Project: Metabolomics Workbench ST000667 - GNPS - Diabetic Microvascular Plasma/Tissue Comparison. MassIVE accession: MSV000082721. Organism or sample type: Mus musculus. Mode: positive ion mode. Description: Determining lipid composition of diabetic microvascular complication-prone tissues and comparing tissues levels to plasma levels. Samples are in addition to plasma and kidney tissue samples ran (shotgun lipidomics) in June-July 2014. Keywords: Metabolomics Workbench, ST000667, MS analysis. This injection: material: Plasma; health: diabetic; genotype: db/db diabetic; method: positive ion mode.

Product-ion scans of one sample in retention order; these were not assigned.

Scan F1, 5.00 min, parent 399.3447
mass | 338.9659 | 299.1612 | 343.2617 | 382.3744 | 256.9593 | 356.9771 | 199.0723 | 381.3717 | 218.9524 | 129.0543 | 298.1972 | 174.9319 | 59.0631 | 217.0173 | 381.3318 | 338.9890 | 294.9634 | 101.0991 | 399.3426 | 214.9509 | 95.0856
relative abundance | 100 | 87 | 63 | 57 | 54 | 52 | 47 | 44 | 26 | 26 | 17 | 17 | 15 | 15 | 15 | 14 | 13 | 11 | 10 | 7 | 5

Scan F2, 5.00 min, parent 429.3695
mass | 371.0501 | 195.0333 | 394.3794 | 116.9652 | 165.1043 | 221.0006 | 165.0858 | 306.9388 | 59.0624 | 429.3678 | 270.2498
relative abundance | 100 | 47 | 45 | 24 | 17 | 14 | 12 | 11 | 11 | 7 | 5

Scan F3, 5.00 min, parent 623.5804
mass | 623.5803 | 286.2482 | 563.3022 | 59.0633 | 547.5016 | 371.0642 | 195.0348 | 528.2050 | 565.3574
relative abundance | 100 | 25 | 17 | 13 | 10 | 6 | 5 | 5 | 3

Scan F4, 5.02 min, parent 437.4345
mass | 420.3154 | 437.4342 | 149.0228 | 256.9663 | 276.1652 | 109.1025 | 59.0639 | 85.1033 | 127.1457 | 71.0908 | 420.3365 | 384.3735 | 150.0316 | 317.0169 | 128.9576 | 201.0468
relative abundance | 100 | 52 | 47 | 45 | 24 | 16 | 13 | 11 | 8 | 7 | 7 | 7 | 6 | 6 | 6 | 5

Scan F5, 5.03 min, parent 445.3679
mass | 445.3616 | 399.3516 | 195.0400 | 417.3649 | 417.3806 | 203.1284 | 315.0073 | 259.2043 | 249.1805 | 59.0676 | 325.0809 | 165.0898 | 137.0566 | 57.0717 | 427.3582 | 251.1818 | 238.9517
relative abundance | 100 | 40 | 28 | 22 | 18 | 15 | 13 | 12 | 11 | 8 | 7 | 5 | 4 | 4 | 4 | 3 | 3

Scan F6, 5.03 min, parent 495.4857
mass | 495.4856 | 59.0617 | 413.2784 | 477.4685 | 478.4158 | 419.3712 | 419.3365 | 195.0410 | 59.0829 | 375.1971 | 259.0532
relative abundance | 100 | 36 | 22 | 15 | 4 | 4 | 4 | 3 | 2 | 2 | 2

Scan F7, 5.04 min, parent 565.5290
mass | 565.5243 | 371.0529 | 329.0111 | 59.0614 | 195.0358 | 116.9666 | 547.5155
relative abundance | 100 | 38 | 17 | 15 | 11 | 9 | 5

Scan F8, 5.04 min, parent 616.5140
mass | 616.5080 | 557.1596 | 599.4470 | 498.1479 | 327.2561 | 614.1912 | 558.4694 | 455.3030 | 599.4038 | 59.0623 | 543.1576 | 283.0114
relative abundance | 100 | 45 | 24 | 12 | 8 | 5 | 5 | 4 | 4 | 4 | 3 | 2

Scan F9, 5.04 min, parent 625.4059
mass | 625.4078 | 237.0849 | 195.0372 | 105.0718 | 431.1271 | 116.9664 | 431.1046 | 315.0223 | 135.1385
relative abundance | 100 | 61 | 53 | 17 | 10 | 7 | 6 | 5 | 4

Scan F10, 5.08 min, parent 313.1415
mass | 149.0234 | 91.0555 | 313.1439 | 205.0840 | 121.0309 | 269.0389
relative abundance | 100 | 86 | 24 | 23 | 5 | 4

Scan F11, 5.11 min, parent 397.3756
mass | 380.3582 | 256.9630 | 397.3808 | 59.0625 | 216.9476 | 149.0235 | 277.0204 | 321.3213 | 150.0304 | 214.9569 | 379.2913 | 276.9540 | 217.0106 | 316.9839 | 274.9700 | 295.0420 | 276.9329 | 234.9575 | 337.2857 | 337.3317 | 380.2038 | 238.9941 | 101.0602 | 379.3148 | 379.3498 | 195.0296 | 274.9789 | 317.0121
relative abundance | 100 | 78 | 65 | 61 | 42 | 32 | 20 | 18 | 18 | 18 | 17 | 16 | 15 | 13 | 13 | 11 | 10 | 9 | 9 | 9 | 8 | 8 | 7 | 7 | 7 | 7 | 7 | 7

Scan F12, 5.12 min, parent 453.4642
mass | 259.0628 | 217.0165 | 436.4277 | 240.1484 | 418.3908 | 59.0652 | 393.3008 | 123.1138 | 436.3732 | 411.3232 | 239.1500 | 435.4085 | 89.0608 | 417.4265 | 210.1812 | 151.1513 | 211.0260 | 195.0458 | 435.4320 | 374.9521 | 165.1595
relative abundance | 100 | 51 | 32 | 28 | 28 | 26 | 14 | 14 | 12 | 12 | 11 | 10 | 9 | 9 | 8 | 7 | 6 | 6 | 6 | 6 | 6

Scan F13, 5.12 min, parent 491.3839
mass | 491.3805 | 59.0627
relative abundance | 100 | 65

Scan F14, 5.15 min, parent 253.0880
mass | 195.0357 | 116.9681 | 59.0628 | 253.0893 | 134.9783
relative abundance | 100 | 65 | 36 | 11 | 6

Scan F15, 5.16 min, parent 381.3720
mass | 381.3748 | 239.0014 | 298.9471 | 320.9940 | 321.0158 | 200.9768 | 260.9916 | 57.0729 | 260.9602 | 172.9489 | 278.9522 | 95.0857 | 363.3529 | 154.9342 | 329.3317 | 214.9594 | 67.0558 | 85.1068 | 320.9733 | 240.9895
relative abundance | 100 | 87 | 57 | 52 | 39 | 31 | 27 | 25 | 24 | 18 | 14 | 13 | 10 | 10 | 10 | 8 | 7 | 5 | 5 | 4

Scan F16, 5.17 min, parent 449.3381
mass | 449.3366 | 59.0642 | 195.0382 | 238.9629 | 432.3606 | 322.9599 | 196.0428 | 288.9340 | 432.3973 | 408.3452 | 196.9301 | 321.9323 | 300.9817 | 113.0587 | 389.0002 | 330.9537 | 329.0027
relative abundance | 100 | 46 | 12 | 10 | 9 | 8 | 7 | 7 | 7 | 6 | 6 | 6 | 6 | 5 | 4 | 2 | 2

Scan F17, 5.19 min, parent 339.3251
mass | 98.9768 | 158.9966 | 219.0157 | 339.3211 | 237.0297 | 219.0587 | 279.0764 | 159.0319 | 177.0081 | 274.9723 | 256.9641 | 114.9604 | 321.3258 | 281.0962 | 171.0211 | 321.3109 | 116.9873 | 97.0997 | 95.0815 | 304.3098 | 196.9190 | 176.9453 | 219.0736 | 111.1222 | 323.1981 | 59.0650 | 303.3064 | 151.1480
relative abundance | 100 | 98 | 87 | 74 | 53 | 52 | 43 | 37 | 35 | 33 | 32 | 31 | 27 | 19 | 19 | 18 | 17 | 17 | 15 | 15 | 14 | 14 | 13 | 13 | 12 | 12 | 9 | 8

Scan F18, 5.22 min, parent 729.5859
mass | 392.2535 | 308.1981 | 374.2448 | 391.2484 | 390.2370 | 184.0728 | 712.5590
relative abundance | 100 | 20 | 15 | 15 | 12 | 6 | 5

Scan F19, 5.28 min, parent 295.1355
mass | 237.0838 | 195.0354 | 116.9681 | 134.9775
relative abundance | 100 | 89 | 54 | 4

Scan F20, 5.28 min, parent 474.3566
mass | 201.0899 | 173.0958 | 159.0800 | 145.1004 | 123.0413 | 128.0621 | 457.3301 | 218.1199 | 123.0472 | 153.0721 | 195.0356 | 67.0575 | 95.0601
relative abundance | 100 | 54 | 24 | 21 | 16 | 11 | 9 | 9 | 6 | 5 | 5 | 5 | 4

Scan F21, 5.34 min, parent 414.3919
mass | 233.9897 | 232.9792 | 123.1165 | 397.3597 | 353.9418 | 397.2936 | 397.4126 | 312.0149 | 379.3910 | 294.0067 | 294.0284 | 397.2711 | 293.0044 | 121.0664 | 57.0724 | 83.0898
relative abundance | 100 | 95 | 92 | 75 | 65 | 55 | 55 | 49 | 40 | 35 | 35 | 27 | 24 | 15 | 10 | 6

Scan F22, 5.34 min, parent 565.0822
mass | 371.0528 | 329.0080 | 195.0339 | 310.9991 | 268.9492 | 565.0797
relative abundance | 100 | 20 | 19 | 7 | 6 | 5

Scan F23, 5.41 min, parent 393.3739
mass | 393.3719 | 376.2572 | 149.0225 | 128.9575 | 137.1403 | 332.9675 | 195.0380 | 244.9277 | 375.3276 | 286.9683 | 150.0256 | 151.0302 | 107.0882 | 181.1610 | 168.0367 | 137.1330 | 113.1306 | 375.3577 | 81.0765 | 272.9451
relative abundance | 100 | 65 | 29 | 15 | 15 | 12 | 12 | 10 | 10 | 8 | 8 | 6 | 5 | 4 | 4 | 4 | 4 | 3 | 3 | 3

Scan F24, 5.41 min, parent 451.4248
mass | 451.4268 | 59.0639 | 195.0334 | 149.0212 | 341.1720 | 286.9683
relative abundance | 100 | 40 | 17 | 5 | 4 | 4

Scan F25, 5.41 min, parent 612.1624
mass | 355.0689 | 281.0490 | 612.1652 | 297.0783 | 299.0645 | 223.0639 | 207.0329 | 595.1295 | 281.0664 | 373.0842 | 371.0978 | 357.0788 | 267.0040 | 280.1560 | 373.1189
relative abundance | 100 | 84 | 62 | 54 | 27 | 24 | 23 | 20 | 19 | 13 | 10 | 10 | 8 | 5 | 4

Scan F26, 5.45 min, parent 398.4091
mass | 59.0632 | 381.3702 | 398.4103 | 340.3596 | 363.3694 | 381.3465 | 257.9648
relative abundance | 100 | 44 | 40 | 20 | 9 | 8 | 5

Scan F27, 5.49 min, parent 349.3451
mass | 349.3485 | 161.8441 | 227.1692 | 204.9496 | 307.9915 | 222.7853 | 95.0869 | 331.1880 | 128.9548 | 222.8896 | 149.0281 | 59.0661 | 116.9656
relative abundance | 100 | 51 | 34 | 26 | 23 | 20 | 17 | 16 | 15 | 13 | 11 | 7 | 5

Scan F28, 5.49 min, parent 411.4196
mass | 217.0171 | 394.3693 | 355.1977 | 175.0146 | 149.0232
relative abundance | 100 | 14 | 7 | 5 | 4

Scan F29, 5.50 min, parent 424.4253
mass | 59.0627 | 424.4219 | 364.2519 | 239.1488 | 368.2355 | 407.3326 | 407.3833 | 355.2456 | 222.0076 | 407.2885 | 407.3404 | 162.9533 | 353.2028 | 306.0145 | 89.0616
relative abundance | 100 | 47 | 21 | 18 | 13 | 12 | 9 | 7 | 7 | 6 | 6 | 6 | 6 | 4 | 4

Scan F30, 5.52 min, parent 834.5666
mass | 834.5694 | 649.5160 | 313.2719 | 752.5115 | 641.5217 | 776.5611 | 469.3661 | 429.3741 | 311.2404 | 776.5073 | 371.0950 | 184.0728 | 385.2765 | 371.0488 | 623.4995 | 774.4919 | 489.3221 | 469.3223 | 826.5164 | 293.2185 | 293.2283 | 774.3525 | 749.5571 | 388.3642 | 355.0790 | 569.4344 | 296.8482 | 469.3912
relative abundance | 100 | 30 | 23 | 19 | 8 | 7 | 6 | 5 | 4 | 4 | 4 | 4 | 4 | 4 | 3 | 2 | 2 | 2 | 2 | 2 | 2 | 2 | 2 | 2 | 2 | 1 | 1 | 1

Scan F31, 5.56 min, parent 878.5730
mass | 878.5660 | 601.5168 | 184.0730 | 861.5504
relative abundance | 100 | 48 | 14 | 5

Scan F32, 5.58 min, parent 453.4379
mass | 453.4338 | 259.0683 | 217.0129 | 59.0633 | 240.1539 | 187.0314 | 81.0709 | 141.0849 | 436.3904 | 203.2035 | 83.9485 | 436.4263 | 435.3921
relative abundance | 100 | 98 | 64 | 62 | 30 | 11 | 10 | 10 | 9 | 8 | 7 | 6 | 6

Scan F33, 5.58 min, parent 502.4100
mass | 169.0469 | 441.9901 | 453.3577 | 311.2912 | 467.3961 | 444.2788 | 485.3952 | 485.3562 | 467.4430 | 201.0806 | 453.3350 | 369.3516 | 351.3470 | 485.3361 | 215.0856 | 71.0880 | 99.0782 | 95.0903 | 257.2370 | 71.0479
relative abundance | 100 | 97 | 88 | 70 | 57 | 54 | 53 | 44 | 37 | 36 | 29 | 26 | 26 | 15 | 15 | 12 | 10 | 10 | 8 | 6

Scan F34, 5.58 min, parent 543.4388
mass | 508.3397 | 226.0043 | 225.0126 | 236.0305 | 59.0618 | 526.3782 | 525.3911 | 483.3343 | 496.3106 | 378.9388 | 217.0169 | 59.0709 | 123.1200 | 197.9817 | 195.0319
relative abundance | 100 | 93 | 80 | 55 | 43 | 41 | 41 | 39 | 26 | 23 | 17 | 14 | 13 | 8 | 8

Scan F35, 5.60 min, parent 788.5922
mass | 730.5355 | 599.5024 | 184.0722 | 771.5253 | 647.4914 | 647.5302 | 577.4977
relative abundance | 100 | 25 | 21 | 11 | 7 | 6 | 5

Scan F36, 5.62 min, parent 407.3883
mass | 407.3849 | 208.0414 | 305.2841 | 113.0586 | 377.2619 | 83.0865 | 323.2967 | 137.1417 | 57.0731 | 123.1151 | 67.0611 | 109.1028 | 240.9683 | 85.1022 | 81.0677 | 64.9798
relative abundance | 100 | 19 | 16 | 12 | 9 | 8 | 8 | 8 | 8 | 7 | 7 | 7 | 7 | 6 | 4 | 4

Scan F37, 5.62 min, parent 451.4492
mass | 451.4456 | 433.4079 | 165.0889 | 329.0366 | 59.0635 | 406.9595 | 59.0814 | 434.2471 | 367.1782 | 191.1081 | 179.1126
relative abundance | 100 | 31 | 23 | 21 | 20 | 18 | 9 | 6 | 6 | 4 | 4

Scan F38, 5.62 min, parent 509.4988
mass | 59.0646 | 315.1710 | 479.3682 | 509.4915 | 492.3051 | 141.0943 | 492.4241 | 195.0321
relative abundance | 100 | 60 | 56 | 51 | 38 | 13 | 13 | 8

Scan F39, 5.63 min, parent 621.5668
mass | 621.5651 | 526.2230 | 59.0626 | 556.2832 | 195.0321 | 603.5145
relative abundance | 100 | 23 | 11 | 6 | 6 | 4

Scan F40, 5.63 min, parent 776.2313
mass | 776.2275 | 355.0690 | 371.1003 | 445.1179 | 429.0854 | 741.1913 | 281.0505 | 503.1050 | 341.0163 | 297.0837 | 223.0627 | 519.1371 | 266.9993 | 359.0266 | 299.0636 | 389.1121 | 415.0367 | 285.0088
relative abundance | 100 | 45 | 44 | 24 | 21 | 17 | 16 | 15 | 13 | 6 | 6 | 6 | 5 | 3 | 3 | 2 | 2 | 2

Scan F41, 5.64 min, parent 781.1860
mass | 781.1929 | 184.0727 | 358.0633 | 374.1086 | 746.2123 | 125.0004
relative abundance | 100 | 93 | 5 | 5 | 4 | 4

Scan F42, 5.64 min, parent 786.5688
mass | 575.4996 | 184.0741 | 337.2725 | 313.2722 | 311.3153 | 601.5062 | 645.4722 | 310.3087 | 727.4733 | 362.2697 | 601.5203 | 361.2742 | 645.5264 | 513.3075 | 769.5309 | 769.5662 | 727.5097 | 597.4451 | 593.5052 | 313.2939 | 195.0340
relative abundance | 100 | 89 | 65 | 62 | 53 | 45 | 44 | 43 | 32 | 30 | 19 | 19 | 15 | 13 | 11 | 11 | 11 | 10 | 10 | 7 | 5

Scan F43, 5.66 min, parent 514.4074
mass | 514.4128 | 115.0391 | 57.0730 | 199.0954 | 497.4182 | 469.3924 | 367.3249 | 451.3725 | 195.0372 | 253.2944 | 177.1744 | 59.0629 | 135.1206 | 85.1016 | 83.0878 | 71.0852
relative abundance | 100 | 29 | 17 | 16 | 14 | 10 | 8 | 7 | 6 | 5 | 3 | 3 | 2 | 1 | 1 | 1

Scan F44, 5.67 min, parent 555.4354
mass | 555.4426 | 59.0632 | 372.1080 | 497.2795 | 495.3716 | 217.0124 | 374.9290 | 390.9695 | 268.0099 | 504.4847 | 281.0478
relative abundance | 100 | 29 | 14 | 12 | 7 | 6 | 4 | 4 | 4 | 2 | 2

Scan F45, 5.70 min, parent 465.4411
mass | 465.4382 | 59.0634 | 368.2010 | 448.3537 | 319.1887 | 149.0305 | 430.3734 | 448.4258 | 257.0453 | 57.0726 | 448.3785 | 447.4227 | 320.2056 | 287.0867 | 85.1046 | 436.3319 | 435.2595 | 430.0869
relative abundance | 100 | 72 | 36 | 35 | 19 | 15 | 14 | 13 | 10 | 7 | 6 | 6 | 5 | 5 | 4 | 3 | 3 | 3

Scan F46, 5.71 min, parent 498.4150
mass | 463.3708 | 498.4171 | 165.0912 | 211.0979 | 481.3926 | 481.4908 | 193.0835 | 372.9677 | 463.4665 | 390.9649 | 183.0970 | 481.4189 | 137.0936 | 109.1013 | 255.1898
relative abundance | 100 | 84 | 72 | 44 | 24 | 22 | 18 | 15 | 13 | 10 | 9 | 8 | 5 | 5 | 4

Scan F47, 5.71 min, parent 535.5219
mass | 475.3055 | 398.0463 | 59.0625 | 195.0360 | 123.1113 | 475.2870 | 462.4113
relative abundance | 100 | 100 | 60 | 47 | 28 | 18 | 18

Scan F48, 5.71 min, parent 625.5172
mass | 625.5126 | 431.1088 | 195.0355 | 341.3043 | 237.0856 | 59.0619 | 371.0542 | 237.0763 | 590.5403 | 85.1046 | 608.3385
relative abundance | 100 | 21 | 16 | 11 | 10 | 7 | 5 | 4 | 4 | 1 | 1

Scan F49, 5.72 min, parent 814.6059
mass | 756.5504 | 814.6030 | 184.0729
relative abundance | 100 | 23 | 13

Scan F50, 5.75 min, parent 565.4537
mass | 371.0534 | 195.0364 | 565.4621 | 329.0074 | 489.3936 | 310.9966
relative abundance | 100 | 25 | 14 | 14 | 9 | 9

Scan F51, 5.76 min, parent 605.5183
mass | 605.5218 | 217.0168 | 411.0461 | 59.0629 | 195.0355 | 445.3626 | 59.0718
relative abundance | 100 | 56 | 42 | 14 | 12 | 8 | 4
